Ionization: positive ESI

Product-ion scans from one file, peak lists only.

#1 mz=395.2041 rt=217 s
mass_to_charge = [395.204]
rel = [100.00]

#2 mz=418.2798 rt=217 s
mass_to_charge = [418.280]
rel = [100.00]

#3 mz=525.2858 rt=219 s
mass_to_charge = [525.286]
rel = [100.00]

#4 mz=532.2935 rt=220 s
mass_to_charge = [532.294]
rel = [100.00]

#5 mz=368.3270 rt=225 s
mass_to_charge = [368.327]
rel = [100.00]

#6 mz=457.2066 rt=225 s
mass_to_charge = [457.207]
rel = [100.00]

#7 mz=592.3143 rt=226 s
mass_to_charge = [592.314]
rel = [100.00]

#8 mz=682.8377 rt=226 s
mass_to_charge = [682.838]
rel = [100.00]

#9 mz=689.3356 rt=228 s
mass_to_charge = [689.336]
rel = [100.00]

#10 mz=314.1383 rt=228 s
mass_to_charge = [314.138]
rel = [100.00]

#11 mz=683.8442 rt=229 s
mass_to_charge = [682.837, 683.845]
rel = [12.01, 100.00]

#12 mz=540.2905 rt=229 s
mass_to_charge = [540.290]
rel = [100.00]

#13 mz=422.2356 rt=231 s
mass_to_charge = [422.235]
rel = [100.00]

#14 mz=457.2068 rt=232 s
mass_to_charge = [457.208]
rel = [100.00]

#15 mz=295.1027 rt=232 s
mass_to_charge = [295.103]
rel = [100.00]

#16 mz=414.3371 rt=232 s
mass_to_charge = [414.338]
rel = [100.00]

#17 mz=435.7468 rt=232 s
mass_to_charge = [435.748]
rel = [100.00]

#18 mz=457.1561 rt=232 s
mass_to_charge = [457.157]
rel = [100.00]

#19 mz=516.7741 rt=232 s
mass_to_charge = [516.775]
rel = [100.00]

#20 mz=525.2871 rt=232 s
mass_to_charge = [525.288]
rel = [100.00]

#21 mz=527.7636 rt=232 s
mass_to_charge = [527.764]
rel = [100.00]

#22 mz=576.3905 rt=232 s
mass_to_charge = [576.391]
rel = [100.00]

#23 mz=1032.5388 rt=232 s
mass_to_charge = [1032.540]
rel = [100.00]

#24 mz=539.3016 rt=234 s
mass_to_charge = [539.301]
rel = [100.00]

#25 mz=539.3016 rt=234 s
mass_to_charge = [85.029, 97.030, 190.872, 217.238, 253.194, 414.335]
rel = [72.22, 44.80, 47.61, 45.48, 59.13, 100.00]

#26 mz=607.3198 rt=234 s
mass_to_charge = [607.320]
rel = [100.00]

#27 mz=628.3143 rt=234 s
mass_to_charge = [628.314]
rel = [100.00]

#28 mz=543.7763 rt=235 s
mass_to_charge = [543.776]
rel = [100.00]

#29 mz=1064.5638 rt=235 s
mass_to_charge = [1064.564]
rel = [100.00]

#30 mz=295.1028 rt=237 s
mass_to_charge = [295.103]
rel = [100.00]

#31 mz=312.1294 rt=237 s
mass_to_charge = [312.129]
rel = [100.00]

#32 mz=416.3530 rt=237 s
mass_to_charge = [416.353]
rel = [100.00]

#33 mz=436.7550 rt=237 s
mass_to_charge = [436.755]
rel = [100.00]

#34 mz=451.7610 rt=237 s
mass_to_charge = [163.060, 295.103, 296.106, 312.129, 325.113, 416.353, 417.356, 418.360, 436.755, 437.257]
rel = [5.75, 71.29, 9.01, 5.81, 21.74, 100.00, 29.10, 4.84, 9.23, 4.92]

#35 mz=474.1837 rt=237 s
mass_to_charge = [474.183]
rel = [100.00]

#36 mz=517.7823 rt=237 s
mass_to_charge = [517.782]
rel = [100.00]

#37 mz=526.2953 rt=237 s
mass_to_charge = [526.296]
rel = [100.00]

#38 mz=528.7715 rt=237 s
mass_to_charge = [528.771]
rel = [100.00]

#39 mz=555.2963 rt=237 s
mass_to_charge = [555.297]
rel = [100.00]

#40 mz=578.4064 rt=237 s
mass_to_charge = [578.406]
rel = [100.00]

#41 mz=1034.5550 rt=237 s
mass_to_charge = [1034.555]
rel = [100.00]

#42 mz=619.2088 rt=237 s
mass_to_charge = [295.103, 416.353, 417.357, 457.156, 526.295, 526.796, 527.297, 527.799, 578.407, 579.410]
rel = [10.35, 17.19, 5.02, 6.05, 100.00, 55.71, 19.69, 4.92, 39.40, 14.56]

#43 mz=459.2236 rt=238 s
mass_to_charge = [459.224]
rel = [100.00]

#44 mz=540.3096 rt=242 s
mass_to_charge = [540.310]
rel = [100.00]

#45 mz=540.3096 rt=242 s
mass_to_charge = [85.029, 88.077, 161.133, 176.126, 355.684, 416.353]
rel = [63.33, 42.68, 58.69, 43.31, 52.05, 100.00]

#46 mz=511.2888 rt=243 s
mass_to_charge = [511.289]
rel = [100.00]

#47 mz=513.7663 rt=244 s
mass_to_charge = [513.766]
rel = [100.00]

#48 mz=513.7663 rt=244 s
mass_to_charge = [126.128, 161.132, 178.231, 417.355, 442.199, 442.700, 447.745, 504.761, 505.262, 513.767]
rel = [0.84, 1.32, 0.73, 0.66, 1.77, 0.74, 1.36, 4.89, 1.87, 100.00]

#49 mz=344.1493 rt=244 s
mass_to_charge = [344.149]
rel = [100.00]

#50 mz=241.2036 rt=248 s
mass_to_charge = [241.204]
rel = [100.00]

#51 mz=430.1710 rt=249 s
mass_to_charge = [430.171]
rel = [100.00]

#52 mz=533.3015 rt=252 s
mass_to_charge = [533.301]
rel = [100.00]

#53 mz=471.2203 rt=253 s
mass_to_charge = [471.220]
rel = [100.00]

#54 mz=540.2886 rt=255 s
mass_to_charge = [539.283, 540.289]
rel = [4.94, 100.00]

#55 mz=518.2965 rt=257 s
mass_to_charge = [518.296]
rel = [100.00]

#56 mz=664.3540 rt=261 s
mass_to_charge = [664.354]
rel = [100.00]

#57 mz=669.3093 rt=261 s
mass_to_charge = [669.309]
rel = [100.00]

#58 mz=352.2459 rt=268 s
mass_to_charge = [352.246]
rel = [100.00]

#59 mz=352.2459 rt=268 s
mass_to_charge = [51.554, 60.504, 67.766, 85.723, 96.837, 100.201, 106.591, 183.260, 352.246]
rel = [1.46, 1.56, 1.40, 1.38, 3.09, 1.65, 1.78, 1.31, 100.00]

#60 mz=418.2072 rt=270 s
mass_to_charge = [418.207]
rel = [100.00]

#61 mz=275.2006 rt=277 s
mass_to_charge = [275.201]
rel = [100.00]

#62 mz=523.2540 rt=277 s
mass_to_charge = [523.254]
rel = [100.00]

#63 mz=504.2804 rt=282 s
mass_to_charge = [504.280]
rel = [100.00]

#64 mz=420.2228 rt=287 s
mass_to_charge = [420.223]
rel = [100.00]

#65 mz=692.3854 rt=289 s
mass_to_charge = [692.385]
rel = [100.00]

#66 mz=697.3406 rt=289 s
mass_to_charge = [697.341]
rel = [100.00]

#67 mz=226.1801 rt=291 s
mass_to_charge = [226.180]
rel = [100.00]

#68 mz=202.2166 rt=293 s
mass_to_charge = [202.217]
rel = [100.00]

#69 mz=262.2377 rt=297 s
mass_to_charge = [262.238]
rel = [100.00]

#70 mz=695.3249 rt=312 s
mass_to_charge = [695.325]
rel = [100.00]

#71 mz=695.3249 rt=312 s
mass_to_charge = [51.989, 66.073, 102.968, 151.113, 182.220, 695.325]
rel = [15.11, 13.92, 13.37, 15.42, 17.40, 100.00]

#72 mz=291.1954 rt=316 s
mass_to_charge = [287.201, 291.195]
rel = [8.21, 100.00]

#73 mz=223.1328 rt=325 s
mass_to_charge = [223.133]
rel = [100.00]

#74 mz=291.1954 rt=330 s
mass_to_charge = [291.195]
rel = [100.00]

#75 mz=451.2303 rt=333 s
mass_to_charge = [451.230]
rel = [100.00]

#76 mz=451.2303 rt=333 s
mass_to_charge = [50.137, 51.555, 64.524, 74.090, 75.674, 96.838, 116.447, 121.463, 395.169, 451.230]
rel = [4.40, 1.86, 2.41, 2.92, 1.77, 3.82, 1.88, 1.97, 6.85, 100.00]

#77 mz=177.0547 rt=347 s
mass_to_charge = [177.055]
rel = [100.00]

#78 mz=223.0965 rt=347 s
mass_to_charge = [223.096]
rel = [100.00]

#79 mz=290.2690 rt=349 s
mass_to_charge = [290.269]
rel = [100.00]

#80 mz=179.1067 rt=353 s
mass_to_charge = [179.107]
rel = [100.00]

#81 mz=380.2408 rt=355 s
mass_to_charge = [380.241]
rel = [100.00]

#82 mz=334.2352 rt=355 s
mass_to_charge = [334.235]
rel = [100.00]

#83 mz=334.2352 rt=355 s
mass_to_charge = [51.452, 61.141, 80.119, 96.835, 110.638, 194.115, 228.889, 249.525, 250.591, 334.235]
rel = [1.77, 1.74, 1.86, 4.04, 1.85, 3.96, 1.77, 1.77, 1.75, 100.00]

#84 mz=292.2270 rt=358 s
mass_to_charge = [292.227]
rel = [100.00]

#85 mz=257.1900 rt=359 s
mass_to_charge = [257.190]
rel = [100.00]

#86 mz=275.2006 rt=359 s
mass_to_charge = [275.201]
rel = [100.00]

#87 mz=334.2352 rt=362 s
mass_to_charge = [334.235]
rel = [100.00]

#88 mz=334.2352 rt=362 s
mass_to_charge = [74.090, 177.151, 194.116, 220.130, 276.825, 334.235]
rel = [2.28, 2.02, 1.85, 2.74, 2.02, 100.00]

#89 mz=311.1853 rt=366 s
mass_to_charge = [311.185]
rel = [100.00]

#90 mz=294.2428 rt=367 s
mass_to_charge = [294.243]
rel = [100.00]

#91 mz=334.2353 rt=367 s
mass_to_charge = [334.235]
rel = [100.00]

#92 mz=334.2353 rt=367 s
mass_to_charge = [72.005, 74.088, 92.040, 284.917, 334.235]
rel = [1.23, 1.72, 1.79, 1.30, 100.00]

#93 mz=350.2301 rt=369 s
mass_to_charge = [350.230]
rel = [100.00]

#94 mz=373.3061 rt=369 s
mass_to_charge = [373.306]
rel = [100.00]

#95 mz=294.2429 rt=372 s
mass_to_charge = [294.243]
rel = [100.00]

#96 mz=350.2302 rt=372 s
mass_to_charge = [350.230]
rel = [100.00]

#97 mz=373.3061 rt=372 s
mass_to_charge = [373.306]
rel = [100.00]

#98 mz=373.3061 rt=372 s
mass_to_charge = [71.086, 74.094, 74.097, 109.102, 124.859, 196.170, 259.206, 276.274, 291.888, 294.242]
rel = [58.74, 51.32, 63.62, 51.56, 56.69, 96.19, 62.21, 52.15, 50.78, 100.00]

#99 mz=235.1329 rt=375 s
mass_to_charge = [235.133]
rel = [100.00]

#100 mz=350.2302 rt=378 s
mass_to_charge = [350.230]
rel = [100.00]

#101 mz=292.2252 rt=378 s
mass_to_charge = [292.225]
rel = [100.00]

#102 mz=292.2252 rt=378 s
mass_to_charge = [57.120, 59.226, 96.836, 119.196, 127.795, 131.130, 292.225]
rel = [2.69, 2.88, 5.32, 2.74, 2.19, 2.47, 100.00]

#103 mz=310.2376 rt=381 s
mass_to_charge = [310.238]
rel = [100.00]

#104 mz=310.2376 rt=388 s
mass_to_charge = [310.238]
rel = [100.00]

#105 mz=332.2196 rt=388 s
mass_to_charge = [332.220]
rel = [100.00]

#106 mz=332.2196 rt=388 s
mass_to_charge = [59.848, 72.858, 79.361, 89.519, 96.835, 106.837, 119.516, 148.289, 209.378, 332.220]
rel = [1.17, 3.52, 1.17, 1.38, 5.65, 1.16, 1.36, 1.27, 1.47, 100.00]

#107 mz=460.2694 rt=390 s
mass_to_charge = [460.269]
rel = [100.00]

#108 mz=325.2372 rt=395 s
mass_to_charge = [325.237]
rel = [100.00]

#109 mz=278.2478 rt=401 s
mass_to_charge = [278.248]
rel = [100.00]

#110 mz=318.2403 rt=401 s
mass_to_charge = [318.240]
rel = [100.00]

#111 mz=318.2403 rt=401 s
mass_to_charge = [55.078, 82.944, 206.152, 318.240]
rel = [1.14, 1.21, 1.46, 100.00]

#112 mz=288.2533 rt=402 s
mass_to_charge = [288.253]
rel = [100.00]

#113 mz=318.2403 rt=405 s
mass_to_charge = [318.240]
rel = [100.00]

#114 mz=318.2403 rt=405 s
mass_to_charge = [51.016, 75.924, 83.000, 318.240]
rel = [1.13, 1.17, 1.11, 100.00]

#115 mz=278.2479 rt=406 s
mass_to_charge = [278.248]
rel = [100.00]

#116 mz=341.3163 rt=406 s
mass_to_charge = [341.316]
rel = [100.00]

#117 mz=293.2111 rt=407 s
mass_to_charge = [293.211]
rel = [100.00]

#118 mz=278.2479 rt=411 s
mass_to_charge = [278.248]
rel = [100.00]
